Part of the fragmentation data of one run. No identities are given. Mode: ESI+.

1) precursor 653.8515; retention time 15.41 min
(271.1143 | 7.6);(313.1569 | 33.7);(317.1937 | 42.5);(318.2352 | 5.4);(319.1529 | 4.3);(329.1277 | 18.0);(371.1802 | 100.0);(372.2127 | 20.9);(373.2354 | 20.9);(615.3385 | 5.6);(616.3923 | 5.8);(617.4354 | 7.9);(619.3654 | 5.4);(634.4299 | 4.2)

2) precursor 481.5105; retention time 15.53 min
(311.1997 | 3.5);(325.1090 | 10.2);(326.1745 | 3.4);(355.1858 | 100.0);(356.1245 | 19.3);(357.1582 | 2.2);(453.2793 | 8.9);(454.2237 | 3.0);(455.1624 | 2.1);(463.2274 | 6.7);(465.2505 | 2.5)

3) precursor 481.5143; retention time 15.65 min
(270.1920 | 9.9);(283.0972 | 25.7);(311.0983 | 12.8);(311.9062 | 8.9);(325.0758 | 11.4);(326.2007 | 8.9);(355.2111 | 100.0);(356.1844 | 28.7);(396.0303 | 11.0);(453.2653 | 20.6);(454.2669 | 9.4);(463.4841 | 16.3);(465.2497 | 17.0);(466.1893 | 11.0)

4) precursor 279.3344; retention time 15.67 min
(107.0709 | 9.2);(121.0750 | 13.8);(123.1164 | 9.2);(135.1246 | 15.2);(149.0676 | 22.0);(159.1809 | 11.9);(163.0775 | 10.9);(177.0937 | 21.7);(181.0196 | 8.3);(191.0226 | 8.5);(207.0697 | 10.8);(208.1070 | 100.0);(209.0766 | 23.2);(219.1773 | 8.6)

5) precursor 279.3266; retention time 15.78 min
(121.0939 | 23.0);(135.0394 | 17.7);(145.0585 | 11.1);(149.1220 | 27.3);(159.0543 | 12.6);(163.0143 | 13.5);(166.9370 | 19.7);(169.0896 | 10.8);(177.1228 | 22.2);(181.1010 | 14.8);(191.0669 | 26.0);(207.0280 | 13.1);(208.0983 | 100.0);(209.0428 | 24.7)

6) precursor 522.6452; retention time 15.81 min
(239.1153 | 5.4);(268.3051 | 4.7);(270.2854 | 78.5);(271.3103 | 12.9);(298.3038 | 100.0);(299.3732 | 16.0);(300.3623 | 6.7);(453.2090 | 4.4);(455.4179 | 4.5);(463.3000 | 8.3);(464.3586 | 5.8);(475.3168 | 5.1);(505.4489 | 6.4);(506.5201 | 9.9)

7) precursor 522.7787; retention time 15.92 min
(268.2300 | 3.5);(270.2749 | 75.4);(271.3383 | 7.5);(296.3646 | 8.9);(298.3322 | 100.0);(299.3035 | 16.1);(341.6784 | 4.2);(365.1309 | 3.7);(381.0971 | 4.7);(479.3362 | 3.6);(491.2632 | 3.6);(496.3474 | 5.2);(503.3140 | 6.2);(504.4059 | 3.8)

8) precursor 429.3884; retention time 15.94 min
(226.8853 | 10.2);(300.2803 | 12.6);(305.1286 | 7.7);(309.2834 | 83.1);(310.3347 | 10.6);(311.2590 | 100.0);(312.2621 | 11.4);(362.7626 | 19.6);(368.2545 | 6.2);(382.7806 | 8.3);(392.2722 | 7.8);(394.2541 | 12.0);(411.0535 | 8.9);(412.2383 | 14.6)

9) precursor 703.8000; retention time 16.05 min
(243.0335 | 3.8);(263.0699 | 13.6);(285.1513 | 5.4);(286.9874 | 2.8);(391.1569 | 2.7);(419.1465 | 52.9);(420.1835 | 9.9);(569.3800 | 100.0);(570.3797 | 20.7);(571.3280 | 5.7);(685.3371 | 13.8);(686.4506 | 2.9);(699.0843 | 3.3);(699.5999 | 5.1)

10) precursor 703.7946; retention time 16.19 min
(232.1658 | 6.9);(263.0545 | 20.6);(285.0079 | 7.0);(419.1222 | 72.6);(420.1657 | 16.5);(463.3056 | 8.9);(489.1781 | 10.0);(566.6394 | 6.9);(569.2994 | 100.0);(570.2997 | 9.9);(579.5856 | 7.4);(636.4318 | 7.5);(683.4374 | 7.6);(685.4142 | 12.2)

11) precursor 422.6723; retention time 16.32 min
(134.0484 | 9.6);(148.0770 | 10.4);(162.1532 | 3.2);(296.1993 | 2.8);(322.2101 | 5.2);(323.1604 | 2.1);(336.2663 | 100.0);(337.2378 | 32.5);(338.2156 | 5.8);(350.2325 | 11.0);(351.2548 | 4.7);(352.2214 | 2.9);(364.2379 | 2.7);(365.3044 | 2.6)

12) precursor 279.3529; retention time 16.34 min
(107.0715 | 25.9);(121.1167 | 19.7);(131.0676 | 22.9);(135.0921 | 21.1);(137.0078 | 13.7);(145.0815 | 20.7);(149.1604 | 25.8);(173.0858 | 24.6);(177.0153 | 32.7);(181.0487 | 26.1);(191.0965 | 22.8);(208.0596 | 100.0);(208.1529 | 15.1);(208.9889 | 26.6)

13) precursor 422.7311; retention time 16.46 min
(134.0943 | 6.7);(148.1195 | 13.7);(162.0845 | 3.1);(322.2970 | 9.4);(323.2154 | 2.9);(336.2511 | 100.0);(337.2430 | 29.8);(338.1981 | 7.5);(350.2510 | 8.9);(351.2540 | 6.3);(364.2601 | 2.9);(365.3310 | 2.0)

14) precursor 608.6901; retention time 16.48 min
(268.8966 | 23.4);(423.4280 | 20.4);(425.1804 | 38.4);(457.2717 | 17.8);(464.3655 | 18.4);(524.3255 | 26.0);(539.3435 | 20.3);(567.3354 | 28.4);(588.6157 | 19.6);(589.3624 | 22.0);(590.3102 | 33.5);(603.2769 | 36.3);(605.3831 | 36.9);(606.3467 | 100.0)

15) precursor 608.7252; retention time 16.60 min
(223.1156 | 45.1);(294.1600 | 34.1);(312.2407 | 36.6);(354.9825 | 68.7);(395.2407 | 38.4);(411.4291 | 42.6);(496.2719 | 49.9);(534.6158 | 40.0);(546.1924 | 58.8);(563.3119 | 56.1);(571.4591 | 100.0);(572.6097 | 42.8);(580.4816 | 42.9);(591.3121 | 47.5)

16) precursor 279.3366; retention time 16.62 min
(107.0957 | 7.9);(121.0792 | 18.9);(131.0597 | 8.1);(135.0677 | 22.9);(145.0829 | 11.2);(149.0222 | 25.3);(159.0189 | 9.6);(169.1169 | 7.2);(173.1102 | 9.9);(177.0558 | 23.7);(181.0677 | 15.1);(191.0782 | 18.5);(208.0750 | 100.0);(209.1158 | 24.9)

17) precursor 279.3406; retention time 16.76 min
(107.0982 | 9.4);(121.0913 | 23.0);(135.0468 | 10.1);(145.0813 | 14.9);(149.0654 | 17.9);(172.9974 | 13.0);(177.0475 | 19.9);(181.1135 | 10.5);(191.0562 | 19.2);(205.1282 | 10.4);(207.1178 | 16.6);(208.0378 | 100.0);(209.0618 | 19.2);(219.1163 | 12.4)

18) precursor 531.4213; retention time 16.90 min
(195.0609 | 25.7);(311.1954 | 48.6);(315.1700 | 26.2);(331.1470 | 22.6);(349.1241 | 100.0);(362.8369 | 62.3);(411.3040 | 16.8);(487.2339 | 18.9);(488.3336 | 23.1);(511.3947 | 21.3);(512.2646 | 29.3);(513.3015 | 45.7);(514.2043 | 33.9);(515.3320 | 21.6)

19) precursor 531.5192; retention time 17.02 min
(195.0278 | 34.3);(251.0767 | 16.2);(349.0920 | 60.3);(362.1971 | 12.7);(362.8025 | 100.0);(363.8154 | 18.3);(445.2531 | 15.8);(448.2719 | 14.5);(472.2477 | 15.2);(473.2841 | 17.0);(484.1508 | 11.6);(484.8744 | 17.2);(487.2833 | 25.6);(500.5046 | 12.1)

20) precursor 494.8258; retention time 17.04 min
(210.9906 | 4.3);(242.2531 | 10.2);(268.3287 | 6.7);(270.3372 | 100.0);(271.2818 | 17.6);(283.2078 | 5.7);(287.1753 | 3.0);(297.2263 | 3.5);(298.3552 | 17.4);(299.2575 | 3.4);(355.1909 | 3.5);(476.0800 | 3.1);(476.4063 | 3.8);(477.3342 | 3.2)

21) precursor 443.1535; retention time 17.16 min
(186.1405 | 100.0);(187.1625 | 21.4);(261.0824 | 12.4);(274.7725 | 3.2);(282.3173 | 10.6);(283.1651 | 5.0);(300.2460 | 39.7);(301.1730 | 8.6);(311.2453 | 3.3);(313.1646 | 3.1);(315.1243 | 5.4);(376.8657 | 2.4);(399.2148 | 3.5);(424.4140 | 19.4)

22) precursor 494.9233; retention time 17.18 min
(242.2827 | 8.0);(268.2726 | 5.4);(270.2901 | 100.0);(271.2939 | 18.7);(272.3110 | 3.7);(283.1068 | 6.8);(298.2820 | 16.0);(299.2516 | 4.1);(311.0202 | 3.4);(326.7142 | 4.6);(327.0311 | 6.4);(476.2202 | 4.5);(477.4197 | 4.5);(478.2968 | 5.3)

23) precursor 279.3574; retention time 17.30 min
(115.0008 | 10.0);(121.1086 | 12.1);(135.0799 | 12.5);(145.1665 | 16.4);(149.0530 | 18.5);(167.0283 | 15.8);(173.0631 | 9.9);(177.0110 | 41.1);(191.0304 | 10.5);(192.0116 | 14.0);(205.0766 | 11.2);(208.0926 | 100.0);(208.9956 | 30.8);(260.1049 | 10.7)

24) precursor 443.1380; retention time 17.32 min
(186.1770 | 100.0);(187.2040 | 12.8);(202.0585 | 3.2);(261.0818 | 10.8);(261.8345 | 2.5);(282.2114 | 14.4);(300.2567 | 27.4);(301.2489 | 10.6);(302.2444 | 5.3);(369.0415 | 2.6);(373.1725 | 3.0);(406.6660 | 2.8);(424.3896 | 10.9);(425.4095 | 2.9)

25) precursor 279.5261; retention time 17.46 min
(107.1097 | 18.2);(114.9611 | 12.3);(135.0537 | 27.5);(145.0729 | 18.4);(149.0837 | 25.9);(163.0954 | 15.0);(169.0508 | 12.9);(173.1165 | 21.8);(177.0274 | 32.4);(181.0480 | 22.6);(191.1122 | 28.9);(208.0327 | 100.0);(209.0419 | 51.0);(219.0021 | 12.8)

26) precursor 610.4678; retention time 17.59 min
(268.9077 | 18.1);(269.9110 | 4.2);(270.9047 | 3.0);(284.9722 | 6.0);(285.9498 | 2.2);(355.0121 | 100.0);(355.9891 | 28.6);(357.0129 | 11.8);(415.0020 | 2.2)

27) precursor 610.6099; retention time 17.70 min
(268.8879 | 16.8);(269.9045 | 4.6);(270.8714 | 2.4);(283.3208 | 3.8);(284.9180 | 8.6);(354.9871 | 100.0);(355.9720 | 27.9);(357.0034 | 13.1);(371.0773 | 3.1)

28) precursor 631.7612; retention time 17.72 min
(416.4913 | 51.9);(547.3680 | 52.1);(572.8209 | 85.3);(584.4321 | 71.0);(586.4678 | 89.4);(587.3744 | 68.9);(598.3348 | 54.6);(600.3291 | 61.0);(604.8386 | 53.8);(609.8568 | 54.3);(612.3138 | 80.9);(613.4480 | 100.0);(614.3508 | 58.1);(615.4195 | 68.6)

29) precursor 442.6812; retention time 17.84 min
(142.1818 | 2.5);(183.1784 | 2.4);(186.1797 | 100.0);(187.1502 | 8.6);(261.0139 | 3.0);(282.2416 | 17.7);(300.2584 | 31.4);(301.2043 | 9.5);(348.6889 | 3.1);(411.7416 | 4.2);(417.6780 | 2.1);(424.4504 | 11.4)

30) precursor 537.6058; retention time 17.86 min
(282.2596 | 100.0);(298.3587 | 10.5);(299.1761 | 9.6);(299.9180 | 8.6);(301.2121 | 13.1);(310.2520 | 11.7);(418.9920 | 11.0);(451.1065 | 10.3);(459.1498 | 9.8);(468.6509 | 10.3);(516.0687 | 8.6);(518.3281 | 11.3);(520.0464 | 17.2);(520.5503 | 8.8)

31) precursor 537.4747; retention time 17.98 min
(282.2434 | 100.0);(410.8656 | 24.9);(494.9780 | 23.9);(496.9939 | 32.7);(506.6170 | 25.5);(508.7803 | 22.1);(513.7239 | 27.7);(514.5460 | 32.1);(515.3878 | 45.8);(517.9557 | 24.3);(518.4956 | 48.5);(519.6039 | 25.0);(527.9077 | 44.0);(529.4593 | 26.0)

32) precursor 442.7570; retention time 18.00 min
(186.1469 | 100.0);(187.1205 | 12.0);(265.2675 | 4.2);(282.1796 | 14.7);(300.2399 | 35.2);(301.2779 | 5.9);(341.0853 | 4.2);(348.2701 | 5.4);(380.1781 | 3.9);(407.1783 | 6.1);(423.4680 | 4.2);(424.1197 | 4.7);(424.4967 | 9.1);(432.8684 | 4.2)

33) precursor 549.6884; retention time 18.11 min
(237.1165 | 78.7);(238.9286 | 39.3);(389.1155 | 51.9);(391.1470 | 49.4);(398.3693 | 38.5);(418.2059 | 75.1);(427.1791 | 42.9);(472.9909 | 38.4);(485.4114 | 40.2);(517.6789 | 40.7);(523.2578 | 58.2);(529.1260 | 47.9);(533.1477 | 100.0);(534.1923 | 72.9)

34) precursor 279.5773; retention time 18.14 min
(123.0214 | 23.4);(131.0928 | 54.5);(133.0357 | 23.2);(135.0622 | 23.4);(145.0692 | 65.9);(158.9906 | 43.5);(163.1220 | 31.3);(167.0617 | 23.8);(179.0850 | 28.2);(181.1092 | 23.8);(190.9980 | 75.1);(205.1516 | 40.5);(208.0595 | 100.0);(208.9882 | 37.1)

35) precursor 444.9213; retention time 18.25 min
(343.8634 | 14.1);(344.9321 | 20.2);(345.8936 | 100.0);(346.9460 | 12.0);(363.7607 | 15.0);(364.1931 | 21.2);(364.8059 | 47.1);(365.2486 | 36.7);(365.9258 | 38.5);(366.3267 | 34.8);(367.2798 | 23.8);(398.0582 | 18.9);(398.9893 | 60.6);(399.3163 | 44.9)

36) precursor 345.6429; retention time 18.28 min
(156.0100 | 14.3);(171.9732 | 25.7);(199.9789 | 100.0);(217.9752 | 28.1);(218.8441 | 22.3);(219.1657 | 7.7);(219.7848 | 9.9);(244.9155 | 19.0);(263.8480 | 9.5);(264.8291 | 12.5);(282.7497 | 46.8);(300.9885 | 9.1);(316.9818 | 19.7);(317.9698 | 11.4)

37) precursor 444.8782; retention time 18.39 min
(344.8121 | 15.0);(345.8719 | 100.0);(346.8158 | 13.7);(363.7784 | 20.8);(364.3350 | 15.6);(364.7406 | 28.2);(365.1783 | 23.4);(365.9557 | 24.5);(367.1548 | 30.5);(369.3155 | 13.1);(396.9641 | 12.0);(398.1375 | 15.8);(399.1696 | 56.0);(399.9459 | 19.2)

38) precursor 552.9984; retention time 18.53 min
(361.8178 | 100.0);(362.8923 | 29.9);(455.1898 | 28.4);(491.8643 | 34.6);(492.1964 | 38.7);(500.2892 | 23.9);(508.0561 | 21.6);(509.9969 | 20.9);(513.3626 | 27.8);(523.4612 | 54.2);(523.9493 | 28.2);(532.0244 | 20.5);(534.3393 | 41.9);(544.2270 | 20.0)

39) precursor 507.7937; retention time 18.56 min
(426.1107 | 52.5);(429.1806 | 37.1);(429.4987 | 44.9);(433.1287 | 48.4);(460.8950 | 52.3);(461.9351 | 43.7);(464.9265 | 39.3);(469.1157 | 43.0);(471.9992 | 46.6);(488.7202 | 44.0);(489.2522 | 100.0);(490.2799 | 37.4);(496.9290 | 37.2);(498.9594 | 72.7)

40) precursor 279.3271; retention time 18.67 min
(107.0869 | 41.4);(121.0800 | 91.1);(137.0843 | 51.7);(163.0532 | 51.3);(181.0188 | 58.7);(190.9418 | 48.9);(208.0601 | 82.7);(209.0764 | 51.5);(243.1017 | 48.6);(261.2660 | 55.7);(276.0097 | 87.0);(276.9913 | 74.4);(277.3217 | 56.4);(277.7213 | 100.0)

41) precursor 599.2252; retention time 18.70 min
(319.0566 | 32.4);(359.4281 | 54.6);(500.2602 | 55.4);(503.5417 | 55.1);(525.4088 | 32.9);(539.1157 | 34.1);(551.7446 | 61.8);(552.0210 | 30.9);(555.1410 | 36.8);(582.0859 | 100.0);(582.4474 | 63.2);(583.9869 | 35.4);(587.7931 | 37.8);(588.8657 | 30.9)

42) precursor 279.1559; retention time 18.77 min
(121.0341 | 36.0);(145.9904 | 33.9);(149.0632 | 100.0);(166.0218 | 40.6);(176.9733 | 43.1);(199.8757 | 43.5);(208.0831 | 99.8);(223.9283 | 36.9);(230.9906 | 33.0);(259.9858 | 33.7);(261.0311 | 31.9);(276.0102 | 45.9);(276.7000 | 43.4);(277.0145 | 97.9)

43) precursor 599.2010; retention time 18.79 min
(505.9520 | 77.4);(508.0017 | 86.6);(511.1136 | 52.4);(525.5345 | 69.2);(552.8782 | 67.5);(553.9006 | 53.0);(573.0607 | 100.0);(574.3989 | 52.4);(577.6907 | 75.4);(578.1710 | 49.8);(579.6177 | 45.0);(588.5345 | 54.6);(588.7374 | 52.5);(590.1906 | 77.3)

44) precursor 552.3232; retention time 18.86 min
(361.8833 | 100.0);(362.8081 | 12.2);(469.6790 | 12.5);(475.2780 | 14.4);(491.0987 | 12.5);(492.6581 | 15.6);(493.0269 | 37.8);(494.2809 | 15.8);(495.1648 | 17.2);(523.1478 | 35.9);(523.5663 | 28.4);(524.7096 | 11.9);(534.1517 | 12.0);(545.0516 | 13.1)

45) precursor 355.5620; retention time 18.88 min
(147.0532 | 47.5);(253.9727 | 51.3);(257.1844 | 90.7);(272.2098 | 48.0);(297.0747 | 61.1);(306.1324 | 56.5);(308.0710 | 66.5);(328.2419 | 44.1);(332.0587 | 45.1);(334.1346 | 90.4);(336.8011 | 59.3);(337.0916 | 100.0);(337.3144 | 50.8);(344.8566 | 51.5)

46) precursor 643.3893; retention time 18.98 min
(363.7025 | 36.5);(433.9598 | 39.6);(452.5221 | 63.9);(453.0533 | 96.6);(544.6739 | 35.7);(550.9221 | 57.0);(553.1128 | 46.9);(596.7936 | 100.0);(599.0275 | 75.0);(601.0518 | 54.4);(603.1770 | 36.4);(610.4301 | 58.2);(617.4597 | 32.5);(620.7816 | 59.8)

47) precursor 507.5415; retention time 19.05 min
(277.9280 | 37.4);(327.0219 | 14.1);(425.0174 | 37.6);(426.3658 | 23.6);(431.4282 | 18.7);(435.9905 | 15.0);(467.4593 | 9.4);(471.0566 | 48.2);(483.7407 | 28.0);(489.0725 | 100.0);(489.4094 | 14.0);(490.9902 | 16.1);(494.2093 | 24.6);(497.2410 | 69.8)

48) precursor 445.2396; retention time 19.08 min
(143.1156 | 24.3);(189.0532 | 30.3);(272.3047 | 29.2);(337.9772 | 37.7);(344.9280 | 27.7);(361.1156 | 39.3);(388.1886 | 46.4);(398.9280 | 24.4);(417.9282 | 100.0);(427.9855 | 35.7);(428.2291 | 21.2);(429.9082 | 50.4);(430.2162 | 31.8);(436.6996 | 52.9)

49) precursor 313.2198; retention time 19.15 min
(104.0842 | 33.7);(117.0219 | 46.5);(123.1110 | 58.9);(125.0780 | 27.2);(151.1287 | 39.4);(163.1075 | 75.7);(181.1638 | 31.8);(221.2093 | 32.0);(237.2437 | 27.9);(239.1685 | 48.9);(257.1546 | 100.0);(276.1533 | 37.2);(295.1468 | 28.8);(308.8654 | 35.7)

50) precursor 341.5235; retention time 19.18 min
(109.1310 | 100.0);(121.0129 | 93.2);(126.1470 | 55.2);(135.1468 | 41.2);(202.0841 | 23.8);(214.8659 | 32.7);(248.9997 | 53.5);(265.2404 | 37.2);(267.1335 | 43.9);(285.2200 | 88.1);(307.0216 | 27.6);(318.1808 | 45.0);(327.1783 | 34.9);(329.2410 | 66.7)

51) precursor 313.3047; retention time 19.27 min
(109.0821 | 81.6);(116.9594 | 36.8);(123.0845 | 41.1);(125.0529 | 43.9);(139.0843 | 31.2);(149.0967 | 100.0);(165.0843 | 58.3);(237.0836 | 44.7);(237.2291 | 32.5);(243.9906 | 56.8);(257.1541 | 91.3);(270.2720 | 35.7);(293.7090 | 37.8);(294.8972 | 43.9)

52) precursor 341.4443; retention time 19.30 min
(109.0822 | 31.5);(151.1467 | 46.4);(193.1884 | 63.4);(201.9903 | 36.6);(205.1467 | 61.4);(249.1674 | 93.7);(267.3025 | 44.0);(285.2705 | 77.1);(295.0219 | 99.5);(297.1464 | 39.4);(319.8964 | 24.1);(322.1175 | 100.0);(325.1807 | 64.3);(328.9898 | 45.4)

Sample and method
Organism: Fungi
Instrument: amaZon X
Study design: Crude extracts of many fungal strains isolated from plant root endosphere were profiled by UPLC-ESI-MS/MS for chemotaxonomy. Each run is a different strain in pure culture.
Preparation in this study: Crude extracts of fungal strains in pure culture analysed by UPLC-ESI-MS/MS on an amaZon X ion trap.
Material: crude extract of pure fungal culture
Method: UPLC-ESI-MS/MS, amaZon X
Setting: root endosphere isolate
Study: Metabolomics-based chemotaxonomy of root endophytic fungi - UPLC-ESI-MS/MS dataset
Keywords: Endophytes, Fungi
